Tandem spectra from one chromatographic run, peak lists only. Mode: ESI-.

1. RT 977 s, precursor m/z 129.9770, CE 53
61.988[999],
65.706[76],
85.579[84],
86.736[90],
88.041[88],
125.585[83]

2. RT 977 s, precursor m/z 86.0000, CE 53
59.898[291],
69.870[220],
73.724[265],
75.825[263],
86.000[999]

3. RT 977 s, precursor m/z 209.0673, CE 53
58.769[797],
67.502[866],
88.530[859],
93.945[786],
94.762[800],
96.741[877],
121.140[875],
123.563[819],
138.716[840],
154.607[999],
157.079[955],
165.220[877]

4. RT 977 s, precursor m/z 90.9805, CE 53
79.627[983],
86.291[999]

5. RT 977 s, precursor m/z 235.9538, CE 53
61.988[999],
74.909[82],
82.013[83],
91.988[91],
99.069[82]

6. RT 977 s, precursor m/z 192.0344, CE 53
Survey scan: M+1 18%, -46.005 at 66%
77.211[417],
86.713[459],
89.921[451],
91.991[999],
94.320[538],
109.129[395],
121.234[451]

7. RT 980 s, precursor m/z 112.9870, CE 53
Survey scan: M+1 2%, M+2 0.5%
68.996[999],
83.247[12],
97.843[15],
112.987[43]

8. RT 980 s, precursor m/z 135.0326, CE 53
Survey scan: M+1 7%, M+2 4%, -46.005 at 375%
51.023[27],
62.059[40],
65.015[460],
66.010[249],
89.025[141],
91.990[38],
92.026[999],
114.990[31],
133.017[42],
135.033[806]

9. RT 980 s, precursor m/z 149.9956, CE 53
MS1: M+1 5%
60.255[757],
68.067[693],
71.566[716],
143.128[790],
145.467[999]

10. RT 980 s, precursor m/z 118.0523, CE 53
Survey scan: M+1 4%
72.009[653],
74.025[999],
91.989[421],
91.994[258],
118.053[392]

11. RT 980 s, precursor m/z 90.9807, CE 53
64.069[972],
69.502[969],
81.573[999]

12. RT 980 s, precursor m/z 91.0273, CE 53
71.500[989],
80.217[999],
84.657[970]

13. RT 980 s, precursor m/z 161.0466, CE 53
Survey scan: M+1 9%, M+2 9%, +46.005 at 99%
78.547[999],
96.207[968]

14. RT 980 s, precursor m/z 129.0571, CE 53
69.408[376],
79.063[301],
84.944[999],
91.990[387]

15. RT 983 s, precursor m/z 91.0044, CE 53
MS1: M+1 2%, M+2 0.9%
51.554[783],
58.452[807],
58.821[831],
68.379[999]

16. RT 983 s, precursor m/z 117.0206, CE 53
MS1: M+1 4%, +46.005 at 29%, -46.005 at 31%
73.030[999],
76.957[105],
99.927[185],
117.021[219]

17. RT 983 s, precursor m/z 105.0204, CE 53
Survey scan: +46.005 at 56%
51.566[166],
59.014[999],
62.029[190],
63.527[210],
72.568[215],
91.992[268],
99.551[231]

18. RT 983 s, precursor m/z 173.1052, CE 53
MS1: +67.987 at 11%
131.084[999],
131.890[106],
143.976[110],
154.012[96],
154.949[406]

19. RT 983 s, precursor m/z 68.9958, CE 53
50.979[883],
57.269[804],
58.542[692],
64.134[999]

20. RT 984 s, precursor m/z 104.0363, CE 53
72.009[502],
74.025[999],
104.037[571]

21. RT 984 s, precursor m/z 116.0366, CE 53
51.735[894],
52.686[906],
53.302[893],
53.938[828],
55.499[999],
63.444[886],
102.939[896]

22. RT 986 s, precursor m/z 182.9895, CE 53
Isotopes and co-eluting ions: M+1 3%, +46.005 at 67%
68.996[999],
112.987[237]

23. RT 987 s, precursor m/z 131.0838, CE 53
80.858[721],
87.487[631],
91.990[999],
116.651[687]

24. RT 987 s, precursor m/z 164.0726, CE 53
52.900[501],
72.097[593],
91.990[999],
142.922[557]

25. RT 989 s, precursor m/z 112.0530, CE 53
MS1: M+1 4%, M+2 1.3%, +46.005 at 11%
50.122[21],
52.408[23],
61.729[21],
63.206[21],
65.836[23],
68.337[21],
73.366[30],
91.471[22],
91.990[37],
103.596[24],
103.629[27],
112.053[999]

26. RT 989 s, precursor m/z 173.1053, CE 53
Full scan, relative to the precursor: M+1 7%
55.979[163],
61.988[948],
63.006[193],
64.002[181],
111.860[209],
131.085[264],
132.087[999]

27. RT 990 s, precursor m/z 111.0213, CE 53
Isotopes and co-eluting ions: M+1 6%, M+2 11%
70.687[250],
70.819[255],
78.959[999],
91.195[307],
111.022[793]

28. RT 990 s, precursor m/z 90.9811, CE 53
51.795[888],
57.040[851],
57.808[714],
69.481[796],
72.148[748],
73.856[769],
83.759[999]

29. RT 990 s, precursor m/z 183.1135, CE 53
68.996[999],
112.987[260],
138.095[12]

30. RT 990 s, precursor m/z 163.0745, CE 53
61.988[519],
72.035[557],
81.948[443],
91.991[999],
97.928[423],
100.058[563],
163.074[647]

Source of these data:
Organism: Mus musculus
Instrument: Thermo Q Exactive Orbitrap
Material: duodenum intestinal content
Dose: 3 µg per mouse
Time: 4 h after injection
Treatment: intracerebroventricular leptin
This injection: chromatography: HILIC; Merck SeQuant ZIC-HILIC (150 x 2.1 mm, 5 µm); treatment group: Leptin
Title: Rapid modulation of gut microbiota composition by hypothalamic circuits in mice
